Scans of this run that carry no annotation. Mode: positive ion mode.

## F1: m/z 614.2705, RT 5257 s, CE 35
'227.089','13'
'233.113','9'
'349.363','17'
'379.276','10'
'387.400','10'
'441.281','10'
'454.308','9'
'455.510','9'
'513.453','15'
'515.391','12'
'521.434','12'
'522.274','13'
'535.417','12'
'551.392','17'
'553.438','26'
'554.210','10'
'559.676','11'
'565.479','11'
'567.454','22'
'568.457','20'
'569.687','10'
'570.615','13'
'572.969','11'
'578.290','29'
'579.856','10'
'581.405','15'
'595.432','100'
'596.362','74'

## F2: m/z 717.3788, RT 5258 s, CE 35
'249.140','3'
'467.322','35'
'491.347','100'
'492.470','2'
'523.469','2'
'537.573','4'
'555.439','6'
'591.374','3'
'605.666','4'
'653.596','3'
'681.006','3'
'698.371','3'
'699.493','6'
'700.326','3'

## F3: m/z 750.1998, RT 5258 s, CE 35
'351.370','10'
'375.124','13'
'393.162','8'
'405.435','9'
'479.284','8'
'481.184','15'
'533.457','9'
'551.130','8'
'565.699','11'
'581.179','9'
'591.822','23'
'605.496','9'
'615.636','23'
'620.395','8'
'623.169','9'
'630.632','10'
'635.262','13'
'660.320','10'
'665.860','12'
'673.486','8'
'678.506','8'
'689.616','14'
'703.462','18'
'708.813','9'
'711.258','9'
'713.704','25'
'731.575','100'
'732.586','66'

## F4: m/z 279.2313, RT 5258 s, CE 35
'80.962','12'
'95.113','23'
'108.946','15'
'123.067','24'
'133.159','10'
'134.999','11'
'136.987','29'
'149.082','12'
'151.010','27'
'163.119','16'
'165.119','14'
'173.128','13'
'176.988','11'
'179.100','18'
'181.155','12'
'187.148','13'
'191.080','10'
'193.033','15'
'195.072','33'
'205.033','10'
'209.110','35'
'221.112','31'
'223.180','22'
'235.033','29'
'237.167','15'
'243.206','73'
'261.278','100'
'262.784','13'

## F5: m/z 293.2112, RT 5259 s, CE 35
'169.120','2'
'205.061','2'
'235.275','3'
'247.083','2'
'251.133','2'
'257.150','4'
'265.235','3'
'275.270','100'

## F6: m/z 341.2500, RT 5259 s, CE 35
'121.064','4'
'135.083','5'
'149.163','2'
'173.126','2'
'183.089','2'
'243.162','2'
'245.226','2'
'295.282','3'
'299.182','3'
'305.290','4'
'323.263','100'

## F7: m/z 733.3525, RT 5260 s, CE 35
'297.358','16'
'301.170','16'
'439.293','17'
'460.254','19'
'483.325','60'
'488.443','15'
'491.251','54'
'501.139','23'
'507.203','83'
'507.824','28'
'519.362','22'
'520.898','26'
'561.448','26'
'563.627','16'
'581.383','21'
'599.541','74'
'617.526','16'
'619.433','26'
'633.331','17'
'641.680','18'
'659.429','16'
'673.167','17'
'673.973','30'
'687.343','17'
'688.768','31'
'697.325','35'
'714.397','33'
'715.479','100'

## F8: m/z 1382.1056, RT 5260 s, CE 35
'571.661','20'
'723.552','100'
'861.962','18'
'1208.517','30'
'1334.867','29'

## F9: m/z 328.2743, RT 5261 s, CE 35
'94.978','2'
'97.080','3'
'111.077','2'
'123.046','2'
'129.058','3'
'131.004','3'
'142.982','4'
'143.918','3'
'151.123','2'
'155.069','4'
'168.987','4'
'200.072','3'
'212.208','3'
'213.109','3'
'214.162','5'
'227.164','2'
'227.995','4'
'249.250','5'
'250.214','6'
'268.261','3'
'269.205','7'
'281.245','4'
'282.338','8'
'291.127','3'
'292.311','5'
'300.201','3'
'309.236','36'
'310.235','100'

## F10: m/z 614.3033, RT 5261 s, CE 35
'213.157','8'
'226.173','8'
'250.141','8'
'297.329','8'
'321.349','11'
'336.339','8'
'430.329','8'
'437.457','8'
'441.654','13'
'445.293','8'
'447.498','8'
'462.313','8'
'483.563','8'
'521.506','9'
'541.598','8'
'542.365','9'
'545.649','12'
'546.439','9'
'547.857','9'
'553.474','20'
'554.368','17'
'577.429','21'
'578.181','22'
'582.822','15'
'583.827','11'
'586.391','16'
'595.400','84'
'596.560','100'

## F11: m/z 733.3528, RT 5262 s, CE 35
'265.119','13'
'405.377','19'
'437.197','11'
'439.100','10'
'483.335','48'
'489.299','9'
'491.441','72'
'507.524','50'
'517.754','9'
'519.153','29'
'525.588','30'
'531.627','11'
'538.701','14'
'549.958','9'
'561.344','12'
'575.389','13'
'581.293','15'
'590.737','28'
'599.807','14'
'603.749','10'
'617.377','9'
'659.299','13'
'673.670','21'
'679.292','17'
'688.565','13'
'697.465','34'
'714.444','54'
'715.465','100'

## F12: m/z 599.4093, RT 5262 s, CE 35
'207.206','7'
'221.165','28'
'223.262','7'
'237.009','8'
'247.125','8'
'281.152','6'
'287.339','8'
'294.994','6'
'331.235','7'
'359.408','8'
'373.262','11'
'377.344','6'
'391.426','16'
'409.232','8'
'425.408','9'
'427.195','7'
'441.377','9'
'489.345','8'
'507.392','100'
'537.453','6'
'538.480','8'
'539.488','11'
'553.216','9'
'555.456','8'
'562.886','8'
'563.547','6'
'581.286','95'
'582.331','7'

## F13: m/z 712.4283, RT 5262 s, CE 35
'274.869','19'
'407.395','19'
'416.513','44'
'436.671','25'
'488.923','24'
'510.350','25'
'517.665','22'
'521.225','22'
'537.351','22'
'545.359','20'
'564.338','24'
'569.543','21'
'573.580','30'
'579.756','22'
'602.784','31'
'621.870','19'
'627.881','21'
'653.288','23'
'655.475','34'
'667.940','19'
'670.210','56'
'675.084','20'
'678.691','37'
'682.513','20'
'691.276','65'
'695.305','55'
'696.402','100'
'697.578','46'

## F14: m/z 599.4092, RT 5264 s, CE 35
'182.922','6'
'207.141','11'
'221.215','56'
'233.217','7'
'247.208','8'
'287.101','9'
'299.373','10'
'301.310','7'
'305.286','7'
'355.412','6'
'361.319','9'
'373.308','7'
'377.362','9'
'391.211','12'
'409.487','6'
'414.823','8'
'415.450','6'
'428.343','7'
'439.412','8'
'441.313','12'
'453.370','6'
'507.462','96'
'525.507','15'
'537.421','12'
'539.278','16'
'563.588','19'
'580.826','28'
'581.524','100'

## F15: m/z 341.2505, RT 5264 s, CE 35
'120.952','4'
'135.100','5'
'143.069','2'
'156.965','2'
'173.043','3'
'183.057','3'
'247.219','6'
'259.216','2'
'299.225','4'
'305.288','5'
'323.231','100'

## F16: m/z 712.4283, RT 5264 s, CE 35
'235.189','13'
'333.925','14'
'362.022','10'
'363.242','15'
'369.037','18'
'433.258','23'
'438.149','11'
'447.525','14'
'451.135','13'
'454.275','14'
'477.464','11'
'482.237','19'
'512.499','17'
'513.581','11'
'515.440','41'
'517.672','11'
'532.388','21'
'533.112','16'
'550.548','18'
'560.454','12'
'640.479','12'
'651.874','14'
'666.594','27'
'677.804','15'
'684.233','17'
'685.204','14'
'693.571','99'
'694.675','100'

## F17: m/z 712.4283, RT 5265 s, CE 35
'382.451','16'
'389.357','13'
'466.293','12'
'509.397','11'
'510.578','11'
'511.712','12'
'517.273','13'
'533.793','15'
'541.598','12'
'547.524','13'
'555.618','12'
'563.626','10'
'573.711','33'
'601.670','41'
'610.416','13'
'615.620','12'
'622.555','10'
'637.186','25'
'640.586','12'
'655.705','13'
'657.294','24'
'668.561','15'
'669.396','11'
'672.165','31'
'678.585','12'
'685.204','13'
'695.288','100'
'696.378','53'

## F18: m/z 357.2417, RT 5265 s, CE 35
'149.045','10'
'151.105','17'
'161.122','8'
'175.106','10'
'177.083','9'
'187.045','7'
'189.150','11'
'191.027','47'
'192.069','4'
'202.141','5'
'203.208','5'
'205.156','11'
'207.133','5'
'219.133','5'
'233.034','4'
'241.148','13'
'257.200','36'
'258.322','15'
'259.211','61'
'273.257','21'
'283.131','9'
'287.132','5'
'301.073','11'
'311.239','5'
'321.245','8'
'325.225','7'
'328.395','5'
'339.275','100'

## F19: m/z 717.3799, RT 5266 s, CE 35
'249.178','7'
'467.340','22'
'491.346','100'
'555.294','5'
'656.785','3'
'698.937','7'

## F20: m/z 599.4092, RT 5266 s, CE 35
'209.129','6'
'221.170','36'
'233.041','7'
'247.237','7'
'270.145','8'
'281.230','5'
'287.217','5'
'315.283','7'
'321.227','6'
'341.324','6'
'359.216','7'
'365.255','6'
'373.304','7'
'377.296','7'
'409.323','8'
'411.202','5'
'419.487','6'
'427.376','7'
'441.387','9'
'478.837','6'
'489.593','6'
'507.475','100'
'537.414','9'
'539.392','11'
'557.737','6'
'563.372','16'
'580.662','20'
'581.551','64'

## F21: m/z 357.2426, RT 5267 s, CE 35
'149.066','12'
'150.923','15'
'161.085','9'
'175.150','13'
'177.122','10'
'187.134','7'
'189.198','11'
'190.985','58'
'203.222','8'
'205.161','12'
'207.195','12'
'221.106','4'
'241.176','14'
'243.060','5'
'255.158','6'
'256.075','6'
'257.191','42'
'258.259','21'
'259.215','55'
'273.147','25'
'275.167','6'
'283.172','7'
'287.061','6'
'301.201','15'
'321.316','6'
'323.270','5'
'338.290','43'
'339.324','100'

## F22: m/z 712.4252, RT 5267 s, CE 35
'295.107','9'
'297.160','11'
'307.156','21'
'335.130','13'
'341.208','9'
'393.279','11'
'415.255','26'
'434.150','12'
'457.668','9'
'468.312','9'
'491.508','8'
'494.484','10'
'512.272','22'
'515.495','51'
'528.890','10'
'539.614','13'
'544.514','10'
'567.836','9'
'610.983','9'
'616.697','9'
'651.274','18'
'655.313','16'
'667.660','10'
'676.368','24'
'687.462','13'
'693.574','100'
'694.495','34'
'703.067','16'

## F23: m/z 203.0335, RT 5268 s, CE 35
'119.031','2'
'131.055','20'
'133.063','2'
'146.949','46'
'158.997','100'
'174.993','35'
'185.112','4'

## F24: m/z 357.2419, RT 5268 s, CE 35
'149.047','14'
'151.010','17'
'161.114','13'
'175.160','14'
'177.121','8'
'187.072','11'
'189.120','12'
'191.097','60'
'201.140','6'
'203.131','9'
'205.159','15'
'207.263','10'
'229.173','7'
'233.142','6'
'241.249','15'
'257.164','48'
'258.288','27'
'259.215','70'
'269.173','7'
'273.230','32'
'283.181','14'
'295.263','6'
'300.206','7'
'301.213','10'
'321.363','9'
'325.348','7'
'338.302','51'
'339.292','100'

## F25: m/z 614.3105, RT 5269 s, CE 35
'197.043','7'
'289.019','10'
'299.244','7'
'315.194','10'
'335.352','14'
'353.171','7'
'425.261','9'
'453.127','9'
'468.513','8'
'469.413','7'
'479.209','10'
'483.455','9'
'521.517','9'
'538.491','8'
'543.379','9'
'553.430','11'
'554.341','19'
'555.418','13'
'567.378','11'
'568.379','15'
'577.595','10'
'579.431','11'
'581.418','9'
'584.819','7'
'595.382','100'
'596.422','42'
'597.449','19'
'604.894','14'

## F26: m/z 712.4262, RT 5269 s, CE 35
'249.289','9'
'270.213','9'
'279.258','12'
'283.129','16'
'360.364','14'
'405.470','14'
'409.442','10'
'417.671','10'
'481.240','11'
'515.260','58'
'515.938','9'
'521.405','12'
'554.566','14'
'572.352','12'
'611.739','9'
'620.554','14'
'623.369','12'
'649.311','9'
'651.727','16'
'663.607','13'
'666.448','13'
'668.606','9'
'676.852','9'
'680.268','18'
'681.107','13'
'693.599','72'
'694.613','100'
'695.522','19'

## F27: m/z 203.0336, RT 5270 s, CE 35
'119.029','2'
'130.976','26'
'133.109','3'
'146.941','43'
'159.029','100'
'161.033','4'
'175.042','32'
'185.038','6'

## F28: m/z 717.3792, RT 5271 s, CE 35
'249.190','5'
'467.311','28'
'491.383','100'
'492.449','3'
'555.422','4'
'698.640','5'
'699.468','9'

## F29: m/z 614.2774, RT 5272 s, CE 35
'260.986','8'
'291.248','8'
'293.231','12'
'331.320','8'
'335.235','13'
'341.088','8'
'399.266','10'
'425.384','11'
'447.433','20'
'473.348','8'
'479.093','10'
'487.509','8'
'493.912','8'
'531.622','9'
'539.419','8'
'553.393','9'
'555.759','8'
'566.445','8'
'567.458','8'
'569.075','7'
'572.645','7'
'577.556','19'
'582.565','11'
'583.437','8'
'593.568','13'
'595.389','100'
'596.442','87'
'597.608','13'

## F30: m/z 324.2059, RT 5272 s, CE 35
'212.048','3'
'268.179','100'

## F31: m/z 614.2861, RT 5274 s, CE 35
'226.795','6'
'261.267','7'
'283.306','7'
'317.227','18'
'325.263','7'
'335.239','10'
'383.133','7'
'409.318','7'
'411.439','11'
'433.400','9'
'445.445','5'
'467.509','8'
'516.424','5'
'521.445','6'
'541.415','8'
'543.169','5'
'553.328','10'
'567.663','7'
'568.693','7'
'572.283','6'
'577.414','11'
'578.273','14'
'581.257','8'
'583.524','7'
'585.520','11'
'595.385','100'
'596.504','33'
'597.333','9'

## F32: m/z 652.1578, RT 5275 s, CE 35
'271.074','100'
'272.132','18'
'403.242','3'
'433.132','5'
'475.127','5'
'519.144','59'
'520.231','15'
'565.126','8'
'633.531','7'
'634.432','3'

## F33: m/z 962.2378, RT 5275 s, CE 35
'341.090','20'
'407.334','20'
'473.191','28'
'481.945','22'
'579.662','22'
'619.444','48'
'681.218','79'
'696.147','19'
'731.951','18'
'735.557','31'
'743.596','53'
'775.597','15'
'781.055','23'
'795.683','18'
'799.736','68'
'819.810','30'
'827.173','20'
'832.113','15'
'843.796','23'
'850.313','18'
'891.587','31'
'901.313','18'
'915.826','52'
'917.260','35'
'918.504','25'
'925.633','31'
'932.630','35'
'943.678','100'

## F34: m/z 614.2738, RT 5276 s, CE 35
'210.768','7'
'247.174','6'
'317.236','11'
'335.222','8'
'339.308','7'
'357.256','9'
'371.202','10'
'399.392','12'
'422.375','8'
'457.538','11'
'479.442','6'
'487.375','6'
'499.422','8'
'503.501','8'
'521.534','14'
'539.656','12'
'543.426','8'
'547.380','8'
'554.412','13'
'561.617','8'
'567.464','8'
'577.295','16'
'578.750','16'
'583.332','7'
'585.217','9'
'595.389','100'
'596.375','54'
'597.424','9'

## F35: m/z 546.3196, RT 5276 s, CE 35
'319.337','3'
'337.412','4'
'380.255','2'
'387.300','3'
'405.331','100'
'485.233','2'
'503.421','4'
'527.432','4'
'528.425','18'

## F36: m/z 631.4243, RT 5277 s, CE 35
'317.264','5'
'335.237','7'
'585.490','3'
'595.290','58'
'612.512','10'
'613.288','100'

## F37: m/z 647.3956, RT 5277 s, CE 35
'290.242','7'
'332.315','5'
'333.329','5'
'335.220','5'
'341.369','7'
'349.181','6'
'350.756','8'
'351.357','10'
'364.138','5'
'383.393','6'
'444.419','6'
'471.402','6'
'485.514','6'
'497.348','8'
'505.376','5'
'549.257','18'
'574.484','5'
'586.736','5'
'589.504','6'
'591.100','5'
'601.515','7'
'603.292','5'
'610.361','11'
'611.314','22'
'615.185','7'
'617.423','7'
'628.530','39'
'629.293','100'

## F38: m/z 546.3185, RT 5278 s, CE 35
'289.261','2'
'319.252','3'
'337.339','3'
'380.381','3'
'387.391','2'
'405.328','100'
'503.390','3'
'527.563','3'
'528.421','15'

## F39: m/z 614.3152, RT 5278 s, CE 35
'207.266','5'
'275.191','8'
'335.257','16'
'346.281','5'
'351.174','6'
'369.236','5'
'421.255','5'
'442.709','6'
'463.201','5'
'485.484','5'
'513.320','9'
'524.511','6'
'527.346','6'
'529.432','6'
'537.513','5'
'539.228','8'
'541.272','9'
'543.824','5'
'551.137','5'
'557.623','7'
'567.949','12'
'569.835','7'
'576.667','6'
'578.326','18'
'579.309','13'
'581.433','11'
'595.436','100'
'596.508','50'

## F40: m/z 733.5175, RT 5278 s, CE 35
'221.123','23'
'251.143','15'
'261.233','12'
'291.294','13'
'319.291','12'
'325.279','11'
'327.107','12'
'353.254','21'
'381.105','11'
'401.237','11'
'403.153','12'
'427.443','14'
'455.325','11'
'463.401','10'
'483.310','29'
'491.438','16'
'507.508','26'
'513.438','16'
'519.410','61'
'542.643','16'
'547.236','12'
'599.486','37'
'607.520','10'
'619.480','24'
'627.472','17'
'641.467','34'
'714.747','17'
'715.580','100'

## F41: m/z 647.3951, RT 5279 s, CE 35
'249.007','9'
'287.316','9'
'301.328','6'
'333.316','15'
'350.409','7'
'351.183','6'
'365.163','6'
'403.094','7'
'415.366','8'
'419.318','9'
'427.672','5'
'491.448','5'
'499.060','8'
'512.541','5'
'531.381','6'
'543.744','5'
'547.441','6'
'574.800','5'
'591.676','6'
'597.868','6'
'601.556','5'
'603.584','7'
'610.324','20'
'611.361','36'
'619.464','5'
'628.181','26'
'629.350','100'
'630.434','8'

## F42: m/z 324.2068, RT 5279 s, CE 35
'212.117','2'
'268.154','100'

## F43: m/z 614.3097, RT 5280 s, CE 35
'191.117','5'
'246.909','5'
'253.196','6'
'317.094','6'
'335.174','10'
'351.337','6'
'399.470','5'
'424.375','6'
'425.394','6'
'441.527','6'
'459.433','5'
'469.364','6'
'477.576','8'
'485.333','7'
'521.761','6'
'526.527','6'
'529.531','6'
'539.388','14'
'544.607','5'
'553.493','11'
'567.664','7'
'568.607','6'
'569.542','7'
'577.491','9'
'578.405','7'
'582.060','5'
'595.492','100'
'596.519','30'

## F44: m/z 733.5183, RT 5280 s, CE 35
'221.097','16'
'265.142','14'
'279.202','11'
'291.179','14'
'297.161','11'
'305.364','11'
'323.253','13'
'325.197','18'
'353.067','23'
'363.239','14'
'381.243','26'
'383.472','11'
'391.269','14'
'437.359','13'
'455.236','13'
'507.545','22'
'519.499','100'
'525.481','22'
'553.075','10'
'559.515','11'
'575.375','17'
'599.355','39'
'641.528','34'
'671.792','14'
'675.866','10'
'697.439','19'
'714.716','23'
'715.680','92'

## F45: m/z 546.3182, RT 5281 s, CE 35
'209.830','3'
'319.367','3'
'337.284','2'
'351.325','3'
'380.253','2'
'381.201','3'
'405.364','86'
'406.367','100'
'448.353','3'
'449.487','4'
'485.403','2'
'503.320','3'
'504.381','3'
'528.393','21'
'529.367','17'

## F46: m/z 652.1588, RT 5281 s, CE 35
'271.045','100'
'272.175','18'
'433.057','5'
'475.277','4'
'519.125','63'
'520.155','17'
'565.124','6'
'633.585','6'
'634.578','2'

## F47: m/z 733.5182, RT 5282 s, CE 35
'221.169','38'
'225.238','17'
'247.260','20'
'249.122','14'
'325.299','17'
'327.135','15'
'335.361','19'
'349.258','17'
'353.230','56'
'381.164','24'
'383.323','16'
'391.460','17'
'393.454','16'
'421.454','17'
'483.230','14'
'491.505','16'
'513.507','22'
'519.382','75'
'520.572','14'
'525.518','14'
'561.361','17'
'563.409','20'
'599.591','62'
'633.502','13'
'641.438','42'
'673.413','36'
'697.625','15'
'715.443','100'

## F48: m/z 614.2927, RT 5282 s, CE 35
'214.181','4'
'317.228','6'
'331.315','4'
'361.445','5'
'385.419','5'
'393.298','5'
'409.323','5'
'421.285','5'
'499.036','5'
'509.302','4'
'512.453','6'
'515.526','4'
'525.337','4'
'541.800','5'
'557.584','5'
'560.667','7'
'561.925','4'
'567.486','6'
'568.448','7'
'569.380','8'
'577.654','12'
'581.563','12'
'582.547','7'
'583.210','5'
'585.542','5'
'595.384','100'
'596.373','60'
'597.543','11'

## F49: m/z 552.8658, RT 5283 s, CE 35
'294.218','7'
'349.354','2'
'381.349','2'
'411.395','100'
'412.333','6'
'455.527','2'
'493.482','7'
'503.145','2'
'506.402','4'
'517.254','4'
'534.380','24'
'535.332','14'

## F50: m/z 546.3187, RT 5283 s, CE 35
'210.021','3'
'319.358','3'
'320.383','3'
'338.366','2'
'351.367','3'
'380.354','3'
'405.364','81'
'406.350','100'
'448.403','4'
'449.521','2'
'503.311','3'
'504.313','2'
'528.412','18'
'529.358','15'

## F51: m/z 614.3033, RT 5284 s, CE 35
'256.974','6'
'263.113','7'
'305.303','7'
'311.325','8'
'332.278','5'
'335.049','16'
'361.134','6'
'383.745','5'
'419.409','7'
'425.161','5'
'441.513','8'
'443.357','6'
'473.442','10'
'502.192','7'
'539.310','7'
'555.588','9'
'567.795','7'
'569.210','5'
'570.226','10'
'572.866','6'
'577.647','19'
'579.315','10'
'581.562','7'
'582.423','6'
'586.243','11'
'595.414','100'
'596.401','53'
'597.337','6'

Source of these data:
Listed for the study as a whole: Petroselinum crispum, blank sample
Acquired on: LTQ-FT (Thermo Fisher Scientific)
This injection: treatment: cultivation shelf grown; tissue: shoot; cultivar: Paramount
Data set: LC-MS analysis of parsley
Accession: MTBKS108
